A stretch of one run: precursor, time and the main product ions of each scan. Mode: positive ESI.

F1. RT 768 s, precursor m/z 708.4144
masses <- c(437.246, 621.122, 622.671, 623.271, 645.475, 650.186, 652.419, 689.814, 690.742, 691.604)
heights <- c(100, 68, 23, 51, 19, 23, 22, 21, 45, 25)

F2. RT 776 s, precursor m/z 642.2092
masses <- c(223.063, 225.042, 237.079, 266.999, 281.052, 285.010, 299.061, 341.017, 355.070, 359.028)
heights <- c(13, 6, 53, 11, 18, 23, 14, 15, 100, 9)

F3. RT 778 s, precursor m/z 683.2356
masses <- c(439.230, 547.263, 549.455, 598.124, 601.253, 623.238, 625.252, 647.224, 665.464, 666.513)
heights <- c(24, 25, 21, 50, 20, 53, 17, 22, 100, 50)

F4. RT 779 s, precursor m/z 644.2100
masses <- c(355.056, 356.137, 357.082, 371.023, 372.017, 373.042, 447.101, 594.361, 595.087, 609.073)
heights <- c(17, 10, 26, 24, 13, 45, 17, 25, 100, 19)

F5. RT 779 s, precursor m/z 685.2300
masses <- c(278.350, 354.925, 446.095, 601.164, 621.541, 625.012, 627.103, 653.256, 667.621, 668.645)
heights <- c(27, 27, 28, 32, 28, 45, 30, 42, 76, 100)

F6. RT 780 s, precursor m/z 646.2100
masses <- c(357.082, 357.982, 359.035, 373.090, 374.135, 375.202, 449.107, 596.403, 597.195, 611.226)
heights <- c(30, 14, 14, 22, 13, 15, 17, 25, 100, 21)

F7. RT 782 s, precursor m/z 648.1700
masses <- c(358.205, 359.218, 374.176, 375.132, 376.146, 449.163, 451.145, 598.443, 599.106, 613.159)
heights <- c(15, 14, 13, 18, 14, 26, 11, 31, 100, 26)

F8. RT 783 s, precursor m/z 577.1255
masses <- c(147.066, 149.045, 221.084, 239.095, 281.051, 285.010, 299.060, 355.070, 400.985, 415.037)
heights <- c(19, 51, 100, 23, 45, 25, 25, 55, 52, 29)

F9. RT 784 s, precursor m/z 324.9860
masses <- c(309.963, 324.986)
heights <- c(1, 100)

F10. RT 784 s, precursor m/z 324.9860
masses <- c(123.054, 132.941, 237.275, 255.142, 264.253, 265.284, 267.195, 278.904, 306.100, 307.175)
heights <- c(12, 9, 13, 8, 11, 17, 27, 18, 24, 100)

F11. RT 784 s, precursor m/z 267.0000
masses <- c(129.073, 145.104, 250.967, 251.975, 266.999)
heights <- c(1, 1, 2, 1, 100)

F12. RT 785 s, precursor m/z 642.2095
masses <- c(149.045, 223.063, 237.079, 266.997, 281.052, 285.009, 299.063, 341.018, 355.070, 359.031)
heights <- c(7, 10, 48, 7, 24, 18, 10, 16, 100, 10)

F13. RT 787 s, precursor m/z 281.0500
masses <- c(149.849, 155.068, 205.998, 207.155, 221.269, 223.282, 235.257, 245.245, 263.145, 267.142)
heights <- c(10, 11, 22, 62, 26, 8, 13, 23, 100, 9)

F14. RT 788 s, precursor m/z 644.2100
masses <- c(355.041, 356.157, 357.140, 371.228, 372.158, 373.142, 447.112, 593.361, 595.026, 609.099)
heights <- c(14, 14, 23, 10, 9, 23, 14, 11, 100, 18)

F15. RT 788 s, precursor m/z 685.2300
masses <- c(327.189, 540.299, 567.078, 591.596, 600.131, 601.132, 625.119, 649.790, 667.355, 668.362)
heights <- c(38, 46, 28, 31, 33, 25, 28, 42, 44, 100)

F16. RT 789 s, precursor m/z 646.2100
masses <- c(225.089, 357.138, 358.054, 359.102, 371.138, 373.102, 448.141, 449.166, 595.943, 597.022)
heights <- c(9, 30, 9, 17, 11, 21, 9, 16, 10, 100)

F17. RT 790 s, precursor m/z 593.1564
masses <- c(281.055, 355.072, 371.215, 508.011, 533.306, 535.311, 575.462, 576.463, 584.880, 585.516)
heights <- c(11, 100, 18, 18, 24, 13, 47, 18, 69, 17)

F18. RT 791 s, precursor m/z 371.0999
masses <- c(129.054, 149.044, 167.055, 266.999, 268.978, 281.051, 285.010, 299.061, 339.039, 355.070)
heights <- c(3, 6, 2, 60, 6, 10, 100, 5, 4, 94)

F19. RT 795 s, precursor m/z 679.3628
masses <- c(594.072, 597.292, 619.336, 621.287, 623.366, 643.357, 660.602, 661.434, 662.420, 679.354)
heights <- c(28, 18, 26, 23, 31, 16, 21, 88, 100, 77)

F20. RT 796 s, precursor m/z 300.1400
masses <- c(154.918, 194.146, 229.251, 240.289, 242.061, 265.121, 282.328, 283.275, 284.122, 290.836)
heights <- c(11, 25, 11, 36, 16, 29, 78, 100, 16, 37)

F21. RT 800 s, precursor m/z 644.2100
masses <- c(93.881, 128.871, 130.827, 165.881, 235.085, 265.773, 282.095, 404.438, 460.285)
heights <- c(86, 100, 95, 95, 79, 90, 95, 92, 90)

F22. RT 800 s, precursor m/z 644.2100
masses <- c(357.037, 371.079, 373.024, 447.055, 459.214, 595.063, 609.255, 625.715, 626.414, 627.401)
heights <- c(28, 25, 46, 36, 19, 100, 15, 17, 30, 36)

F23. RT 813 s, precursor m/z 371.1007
masses <- c(91.057, 149.045, 223.063, 266.999, 268.978, 281.051, 285.010, 299.061, 339.038, 355.070)
heights <- c(1, 6, 1, 59, 3, 11, 100, 6, 4, 88)

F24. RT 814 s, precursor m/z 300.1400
masses <- c(168.155, 237.056, 239.238, 241.043, 242.103, 258.290, 265.102, 266.153, 282.145, 283.205)
heights <- c(20, 11, 17, 9, 10, 23, 18, 10, 23, 100)

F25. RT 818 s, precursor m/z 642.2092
masses <- c(222.975, 355.022, 371.073, 445.065, 553.632, 557.337, 593.042, 607.170, 624.456, 625.422)
heights <- c(16, 53, 51, 44, 11, 12, 100, 29, 28, 50)

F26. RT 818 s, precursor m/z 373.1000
masses <- c(149.046, 266.999, 268.000, 268.996, 283.048, 285.010, 286.010, 287.007, 301.059, 357.067)
heights <- c(4, 11, 10, 46, 8, 18, 11, 81, 4, 100)

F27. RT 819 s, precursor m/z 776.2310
masses <- c(149.045, 223.064, 266.998, 281.051, 285.010, 299.062, 341.017, 355.070, 359.028, 429.088)
heights <- c(11, 19, 14, 31, 22, 19, 36, 100, 20, 10)

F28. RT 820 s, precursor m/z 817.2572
masses <- c(203.093, 283.025, 447.467, 535.476, 557.442, 575.396, 687.402, 798.911, 799.656, 800.738)
heights <- c(2, 100, 1, 29, 32, 7, 2, 1, 8, 3)

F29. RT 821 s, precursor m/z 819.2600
masses <- c(283.088, 284.099, 494.202, 536.509, 537.529, 557.513, 558.530, 559.608, 739.656, 801.659)
heights <- c(100, 24, 10, 46, 13, 11, 17, 31, 12, 16)

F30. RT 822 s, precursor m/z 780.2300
masses <- c(283.132, 357.101, 373.127, 431.109, 447.096, 505.115, 506.098, 507.097, 743.968, 745.122)
heights <- c(11, 10, 13, 17, 11, 24, 12, 20, 13, 100)

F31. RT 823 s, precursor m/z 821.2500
masses <- c(284.979, 524.158, 543.135, 558.584, 660.588, 705.242, 740.833, 762.351, 803.642, 804.580)
heights <- c(60, 49, 60, 82, 100, 54, 97, 87, 94, 86)

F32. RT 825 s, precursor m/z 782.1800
masses <- c(507.054, 747.054)
heights <- c(36, 100)

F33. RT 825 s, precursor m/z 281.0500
masses <- c(69.029, 121.152, 167.054, 172.058, 181.842, 205.094, 207.112, 223.080, 245.225, 263.221)
heights <- c(14, 9, 12, 12, 9, 11, 35, 9, 16, 100)

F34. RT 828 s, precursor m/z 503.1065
masses <- c(147.065, 149.045, 221.085, 281.051, 299.062, 326.965, 341.017, 344.976, 359.028, 415.037)
heights <- c(34, 100, 27, 95, 70, 29, 24, 34, 15, 53)

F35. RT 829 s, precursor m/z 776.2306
masses <- c(149.045, 223.064, 225.043, 266.999, 281.051, 285.010, 299.062, 341.017, 355.070, 359.028)
heights <- c(12, 22, 10, 12, 38, 22, 23, 34, 100, 24)

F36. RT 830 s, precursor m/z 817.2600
masses <- c(184.158, 219.253, 282.907, 381.361, 497.430, 535.414, 601.553, 697.462, 744.467, 800.495)
heights <- c(30, 50, 100, 25, 36, 57, 33, 31, 100, 50)

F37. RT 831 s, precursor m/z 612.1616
masses <- c(207.032, 223.064, 225.043, 266.999, 281.051, 285.009, 297.082, 299.061, 355.070, 371.100)
heights <- c(7, 55, 14, 5, 76, 9, 9, 48, 100, 3)

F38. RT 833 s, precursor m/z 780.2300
masses <- c(298.908, 357.108, 373.119, 431.087, 447.020, 505.118, 506.073, 507.156, 695.559, 744.915)
heights <- c(11, 10, 11, 15, 17, 27, 12, 28, 100, 95)

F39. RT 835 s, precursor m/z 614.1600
masses <- c(223.063, 225.058, 281.051, 282.051, 283.048, 299.061, 301.059, 355.070, 356.070, 357.067)
heights <- c(57, 25, 58, 24, 54, 38, 37, 64, 34, 100)

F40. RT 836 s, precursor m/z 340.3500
masses <- c(214.258, 228.245, 256.273, 270.309, 284.315, 304.336, 305.318, 322.371, 323.315, 325.032)
heights <- c(2, 2, 3, 3, 4, 4, 48, 10, 100, 3)

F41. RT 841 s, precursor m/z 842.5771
masses <- c(371.315, 467.327, 521.069, 695.638, 726.308, 781.876, 782.573, 824.611, 826.844, 842.571)
heights <- c(37, 40, 71, 27, 64, 36, 50, 30, 43, 100)

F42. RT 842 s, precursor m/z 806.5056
masses <- c(241.137, 370.156, 588.314, 589.247, 806.499)
heights <- c(9, 51, 100, 2, 64)

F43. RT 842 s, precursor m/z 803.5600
masses <- c(162.049, 184.072, 219.174, 220.178, 221.181, 365.451, 376.085, 399.889, 524.885, 537.430)
heights <- c(2, 3, 100, 78, 16, 2, 2, 2, 2, 3)

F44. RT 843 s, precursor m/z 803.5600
masses <- c(203.148, 204.098, 219.147, 220.150, 221.132, 560.993, 729.147, 730.321, 785.244, 786.358)
heights <- c(8, 7, 100, 82, 18, 4, 5, 10, 7, 39)

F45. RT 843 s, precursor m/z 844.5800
masses <- c(264.075, 283.270, 369.184, 502.463, 520.396, 731.441, 785.399, 787.242, 788.291, 826.507)
heights <- c(8, 7, 8, 8, 10, 6, 26, 11, 100, 9)

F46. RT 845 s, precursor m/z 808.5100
masses <- c(152.007, 219.174, 220.178, 241.156, 370.174, 371.177, 588.341, 589.344, 590.347, 808.514)
heights <- c(14, 9, 5, 9, 37, 27, 13, 30, 8, 100)

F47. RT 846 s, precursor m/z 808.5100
masses <- c(241.102, 242.091, 370.132, 371.105, 372.101, 587.751, 588.359, 589.286, 590.247)
heights <- c(10, 5, 52, 38, 5, 2, 42, 100, 21)

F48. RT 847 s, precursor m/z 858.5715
masses <- c(386.071, 422.124, 604.261, 640.193, 773.152, 799.709, 816.041, 822.423, 840.323, 841.512)
heights <- c(10, 40, 13, 100, 11, 12, 9, 19, 47, 18)

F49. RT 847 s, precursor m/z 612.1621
masses <- c(149.044, 207.032, 223.064, 225.043, 266.999, 281.051, 285.010, 297.082, 299.061, 355.070)
heights <- c(3, 10, 75, 26, 6, 81, 11, 6, 48, 100)

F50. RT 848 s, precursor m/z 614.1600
masses <- c(223.064, 224.064, 225.058, 281.051, 283.049, 299.061, 301.059, 355.070, 356.070, 357.067)
heights <- c(87, 25, 38, 62, 54, 37, 33, 56, 44, 100)

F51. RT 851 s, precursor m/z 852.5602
masses <- c(416.205, 634.316, 635.281, 763.389, 766.924, 767.823, 796.478, 808.285, 834.459, 835.394)
heights <- c(37, 100, 49, 33, 34, 39, 27, 30, 44, 65)

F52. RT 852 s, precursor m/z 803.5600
masses <- c(102.861, 184.074, 203.143, 219.174, 220.178, 221.180, 257.770, 308.372, 446.498, 495.967)
heights <- c(2, 2, 3, 100, 76, 16, 2, 2, 1, 2)

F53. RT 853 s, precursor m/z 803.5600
masses <- c(203.013, 204.027, 219.074, 220.058, 221.069, 728.931, 729.769, 730.437, 785.878, 786.529)
heights <- c(7, 3, 100, 73, 20, 3, 3, 7, 24, 22)

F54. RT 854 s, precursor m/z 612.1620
masses <- c(149.044, 207.032, 223.064, 225.043, 266.998, 281.051, 285.009, 297.083, 299.062, 355.070)
heights <- c(3, 6, 71, 20, 5, 69, 10, 9, 46, 100)

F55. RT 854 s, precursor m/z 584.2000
masses <- c(163.061, 237.079, 238.080, 239.076, 311.098, 312.098, 313.096)
heights <- c(1, 100, 32, 56, 5, 3, 6)

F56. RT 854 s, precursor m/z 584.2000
masses <- c(237.092, 238.118, 239.115, 311.163, 313.174, 371.162, 372.166, 373.096, 533.237, 535.068)
heights <- c(20, 7, 11, 2, 2, 2, 1, 5, 2, 100)

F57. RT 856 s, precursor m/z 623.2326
masses <- c(224.940, 239.026, 313.272, 337.162, 415.103, 416.188, 417.236, 511.263, 566.205, 567.239)
heights <- c(24, 27, 33, 17, 67, 100, 18, 15, 32, 90)

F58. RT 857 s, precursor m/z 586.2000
masses <- c(237.079, 238.080, 239.076, 240.077, 241.072, 311.096, 312.098, 313.095, 314.096, 315.093)
heights <- c(68, 43, 100, 20, 17, 2, 2, 9, 3, 3)

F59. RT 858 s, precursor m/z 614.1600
masses <- c(223.064, 225.059, 281.051, 282.053, 283.048, 299.060, 301.059, 355.070, 356.071, 357.067)
heights <- c(79, 30, 57, 27, 44, 43, 21, 57, 25, 100)

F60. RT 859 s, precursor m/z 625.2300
masses <- c(91.055, 95.085, 160.012, 185.067, 331.130, 387.193, 411.868, 503.948, 523.503)
heights <- c(6, 8, 5, 5, 100, 43, 5, 6, 5)

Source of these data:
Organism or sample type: Homo sapiens
MS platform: LTQ Velos ETD
Study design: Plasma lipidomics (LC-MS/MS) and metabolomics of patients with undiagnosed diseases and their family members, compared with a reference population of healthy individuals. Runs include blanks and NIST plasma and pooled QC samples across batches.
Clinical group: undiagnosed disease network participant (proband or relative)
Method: LC-MS/MS lipidomics, positive mode
Material: blood plasma
Dataset: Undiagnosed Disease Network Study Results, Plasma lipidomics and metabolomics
